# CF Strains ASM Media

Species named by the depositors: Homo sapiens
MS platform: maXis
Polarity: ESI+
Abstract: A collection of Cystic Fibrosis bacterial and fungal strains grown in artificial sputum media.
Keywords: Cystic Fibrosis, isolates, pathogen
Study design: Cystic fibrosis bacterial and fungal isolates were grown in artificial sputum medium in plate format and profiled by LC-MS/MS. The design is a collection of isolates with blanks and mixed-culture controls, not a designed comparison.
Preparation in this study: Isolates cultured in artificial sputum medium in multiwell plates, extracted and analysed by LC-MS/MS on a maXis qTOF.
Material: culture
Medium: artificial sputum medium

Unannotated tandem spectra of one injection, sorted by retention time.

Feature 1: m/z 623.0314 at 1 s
[623.028] 100
[540.005] 76
[558.018] 62
[477.986] 42
[415.976] 41
[393.972] 36
[455.987] 25
[291.938] 21
[353.956] 20
[413.980] 19
[475.992] 19
[373.965] 17
[330.916] 17
[411.988] 17
[541.012] 17
[478.967] 16
[382.893] 16
[290.002] 13

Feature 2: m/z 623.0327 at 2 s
[623.030] 100
[540.006] 96
[558.015] 39
[290.930] 20
[477.980] 20
[393.968] 18
[311.943] 17
[392.987] 17
[351.955] 15
[540.995] 15
[248.914] 14
[455.977] 14
[475.992] 14
[396.949] 14
[439.352] 14
[493.992] 12
[414.984] 11
[478.991] 11

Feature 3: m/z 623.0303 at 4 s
[623.036] 100
[540.005] 97
[477.985] 65
[541.028] 33
[393.971] 31
[558.013] 24
[475.992] 22
[457.979] 22
[416.983] 20
[413.973] 18
[331.951] 18
[372.978] 18
[189.018] 17
[352.692] 16
[394.905] 16
[540.988] 16
[196.987] 16
[455.993] 15

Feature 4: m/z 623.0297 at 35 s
[623.033] 100
[540.006] 72
[477.990] 34
[475.993] 31
[391.983] 25
[393.971] 25
[333.955] 25
[414.968] 21
[540.119] 21
[383.922] 20
[605.435] 19
[413.976] 18
[584.310] 18
[306.082] 18
[584.389] 17
[226.030] 17
[270.984] 17
[331.950] 16

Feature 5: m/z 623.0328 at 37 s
[623.030] 100
[540.004] 95
[477.991] 52
[415.974] 41
[331.953] 39
[475.992] 39
[558.013] 37
[457.977] 33
[333.965] 28
[320.093] 25
[202.980] 25
[325.117] 25
[435.146] 23
[136.087] 22
[455.996] 22
[541.013] 19
[558.999] 19
[329.962] 18

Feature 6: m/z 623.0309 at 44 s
[623.031] 100
[540.009] 93
[558.017] 39
[393.968] 32
[291.937] 20
[541.011] 19
[415.983] 18
[455.984] 18
[413.970] 17
[274.923] 16
[391.967] 16
[199.851] 14
[361.119] 14
[148.084] 14
[559.022] 14
[520.013] 14
[290.056] 13
[127.987] 13

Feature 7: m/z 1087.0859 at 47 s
[922.009] 100
[923.005] 27
[166.090] 13
[175.118] 11
[922.143] 10
[557.188] 8
[430.176] 8
[704.521] 8
[290.086] 7
[268.103] 6
[167.092] 6
[306.063] 6
[455.173] 6
[227.081] 5

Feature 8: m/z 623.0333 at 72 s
[540.011] 100
[623.028] 98
[477.985] 92
[455.984] 38
[475.989] 34
[558.018] 31
[395.958] 31
[290.928] 29
[415.972] 29
[393.971] 27
[476.150] 27
[191.956] 25
[249.068] 24
[540.073] 22
[303.070] 22
[289.112] 22
[246.980] 21
[316.144] 21

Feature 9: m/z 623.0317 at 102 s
[623.035] 100
[540.007] 77
[455.988] 53
[413.976] 51
[558.009] 42
[541.007] 34
[245.937] 34
[331.959] 34
[477.989] 32
[415.976] 31
[475.992] 29
[290.930] 25
[457.977] 24
[393.977] 24
[112.896] 22
[353.961] 22
[488.790] 21
[414.046] 21

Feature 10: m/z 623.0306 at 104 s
[540.005] 100
[623.034] 87
[373.965] 28
[413.972] 26
[494.005] 26
[455.988] 24
[393.968] 23
[559.021] 23
[146.061] 22
[475.995] 22
[477.990] 22
[331.961] 21
[274.982] 21
[558.028] 20
[186.965] 20
[594.189] 20
[268.945] 19
[267.940] 18

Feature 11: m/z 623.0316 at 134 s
[623.029] 100
[540.005] 92
[541.007] 54
[477.992] 48
[558.015] 44
[475.995] 36
[331.951] 34
[415.969] 32
[393.977] 24
[457.987] 23
[590.643] 20
[301.950] 19
[402.306] 19
[436.972] 18
[98.937] 17
[145.018] 17
[393.914] 17
[406.832] 16

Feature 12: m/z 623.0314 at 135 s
[540.005] 100
[475.995] 89
[623.040] 85
[477.995] 45
[351.957] 45
[393.968] 42
[558.018] 42
[331.949] 37
[249.060] 34
[460.006] 30
[462.303] 29
[457.977] 29
[290.933] 27
[478.992] 25
[255.004] 25
[188.963] 24
[394.970] 24
[214.924] 24

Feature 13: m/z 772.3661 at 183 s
[772.370] 100
[244.128] 48
[769.309] 38
[415.183] 29
[770.323] 27
[358.203] 27
[145.137] 21
[138.061] 20
[427.253] 18
[86.059] 17
[288.159] 17
[624.402] 17
[625.425] 17
[203.105] 17
[245.127] 17
[396.260] 16
[483.237] 16
[752.370] 16

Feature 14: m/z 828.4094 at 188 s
[488.195] 100
[828.402] 26
[341.219] 22
[489.202] 22
[242.147] 19
[341.143] 17
[391.141] 15
[587.268] 15
[588.255] 12
[470.189] 11
[86.111] 11
[344.196] 11
[112.053] 10
[302.171] 10
[210.125] 9
[588.345] 9
[615.311] 9
[680.351] 9

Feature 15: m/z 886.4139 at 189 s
[886.416] 100
[472.239] 62
[473.246] 33
[415.181] 29
[244.097] 21
[641.278] 21
[340.186] 21
[211.144] 18
[494.227] 17
[625.322] 16
[869.381] 15
[754.365] 14
[726.359] 13
[455.204] 13
[245.076] 12
[642.290] 12
[607.295] 12
[579.308] 11

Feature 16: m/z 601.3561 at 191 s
[217.119] 100
[274.138] 32
[256.125] 30
[155.083] 30
[199.188] 30
[375.189] 21
[227.176] 20
[326.179] 18
[120.084] 18
[461.235] 18
[235.093] 17
[86.100] 16
[74.062] 16
[136.077] 15
[367.239] 13
[171.101] 12
[320.138] 12
[247.104] 12

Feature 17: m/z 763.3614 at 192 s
[591.276] 100
[592.274] 45
[395.153] 44
[459.221] 43
[407.196] 29
[369.215] 26
[169.134] 23
[763.365] 23
[341.214] 21
[344.195] 21
[197.130] 19
[252.132] 18
[302.150] 17
[460.226] 16
[516.276] 15
[155.082] 12
[133.061] 12
[345.194] 12

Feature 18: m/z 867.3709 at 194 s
[508.243] 100
[867.377] 53
[509.246] 45
[597.247] 28
[490.225] 21
[706.379] 17
[697.284] 16
[445.154] 16
[284.198] 15
[514.201] 15
[172.116] 15
[173.130] 14
[680.329] 14
[859.515] 14
[637.281] 14
[777.516] 14
[393.168] 13
[93.015] 13

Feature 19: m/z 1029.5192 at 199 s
[430.194] 100
[1029.515] 67
[769.312] 29
[531.247] 26
[768.300] 26
[570.256] 21
[784.327] 20
[1011.523] 20
[933.257] 19
[758.374] 18
[370.173] 17
[582.311] 17
[588.270] 17
[568.193] 17
[600.193] 16
[883.369] 16
[186.124] 16
[919.885] 16

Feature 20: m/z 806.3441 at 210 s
[219.135] 100
[444.212] 31
[86.098] 27
[87.101] 21
[660.271] 17
[803.337] 16
[353.226] 16
[243.125] 15
[445.205] 14
[373.204] 14
[401.215] 14
[537.627] 14
[104.054] 14
[569.753] 13
[641.098] 13
[716.299] 13
[750.322] 12
[804.415] 12

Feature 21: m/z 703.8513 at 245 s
[602.297] 100
[280.124] 31
[534.251] 25
[334.139] 24
[447.234] 23
[86.097] 17
[603.303] 17
[505.242] 15
[419.235] 14
[601.807] 14
[610.322] 13
[674.310] 13
[159.111] 12
[133.062] 12
[568.501] 12
[264.102] 12
[612.814] 12
[647.334] 12

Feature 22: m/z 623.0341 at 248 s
[540.008] 100
[623.040] 99
[455.984] 68
[393.976] 35
[477.989] 33
[549.237] 32
[558.018] 29
[603.613] 29
[302.158] 29
[407.163] 25
[217.134] 24
[193.105] 24
[223.122] 24
[222.093] 24
[415.986] 24
[304.117] 23
[213.923] 23
[110.073] 23

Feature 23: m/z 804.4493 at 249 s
[804.448] 100
[439.255] 87
[440.262] 50
[326.172] 43
[538.324] 37
[86.098] 33
[539.345] 31
[411.258] 29
[327.174] 27
[267.140] 27
[201.124] 24
[213.084] 24
[425.242] 23
[412.269] 22
[212.153] 20
[347.656] 20
[296.203] 19
[686.386] 19

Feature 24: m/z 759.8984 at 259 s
[534.254] 100
[535.273] 43
[203.106] 28
[253.118] 23
[267.130] 19
[516.250] 18
[254.148] 17
[307.178] 17
[580.005] 17
[142.957] 16
[536.261] 16
[182.074] 15
[447.229] 15
[120.073] 15
[299.169] 14
[302.150] 14
[323.174] 14
[184.074] 14

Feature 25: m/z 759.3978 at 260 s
[534.258] 100
[182.081] 34
[744.389] 26
[437.200] 25
[535.257] 22
[227.182] 22
[335.173] 21
[203.102] 18
[199.187] 15
[627.334] 15
[514.245] 14
[120.083] 12
[253.123] 12
[346.182] 12
[282.152] 11
[213.121] 11
[401.165] 11
[264.137] 11

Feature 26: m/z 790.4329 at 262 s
[326.172] 100
[590.316] 97
[425.240] 79
[591.320] 53
[625.360] 44
[526.285] 42
[527.291] 41
[508.280] 35
[201.121] 33
[498.292] 31
[213.087] 30
[327.177] 27
[607.348] 23
[387.204] 23
[227.103] 22
[597.353] 22
[129.104] 20
[703.386] 20

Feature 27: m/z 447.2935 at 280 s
[447.291] 100
[86.100] 22
[285.060] 19
[135.050] 18
[119.088] 17
[209.011] 16
[123.049] 16
[114.096] 15
[263.146] 15
[252.177] 14
[115.041] 14
[273.175] 13
[137.070] 13
[176.145] 13
[107.084] 13
[260.997] 13
[276.080] 12
[225.095] 12

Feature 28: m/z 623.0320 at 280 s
[623.032] 100
[540.005] 79
[477.984] 50
[415.977] 35
[558.025] 33
[271.820] 22
[159.091] 21
[283.097] 21
[217.138] 19
[374.927] 19
[331.958] 19
[342.151] 18
[455.981] 18
[333.948] 18
[289.974] 17
[393.966] 17
[144.011] 17
[204.971] 17

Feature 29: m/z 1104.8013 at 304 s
[562.897] 100
[564.891] 64
[563.900] 31
[560.897] 25
[542.916] 25
[482.938] 14
[561.898] 12
[543.913] 12
[540.916] 11
[565.901] 10
[580.901] 10
[584.872] 8
[502.950] 8
[563.024] 6
[948.011] 6
[425.157] 6
[455.227] 6
[481.125] 6

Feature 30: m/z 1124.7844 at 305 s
[584.876] 100
[582.885] 39
[562.895] 33
[585.879] 24
[587.880] 17
[586.878] 16
[538.907] 15
[564.900] 14
[583.961] 12
[244.795] 11
[565.888] 11
[625.909] 10
[541.913] 9
[580.992] 9
[157.860] 9
[560.887] 9
[708.870] 9
[578.092] 9
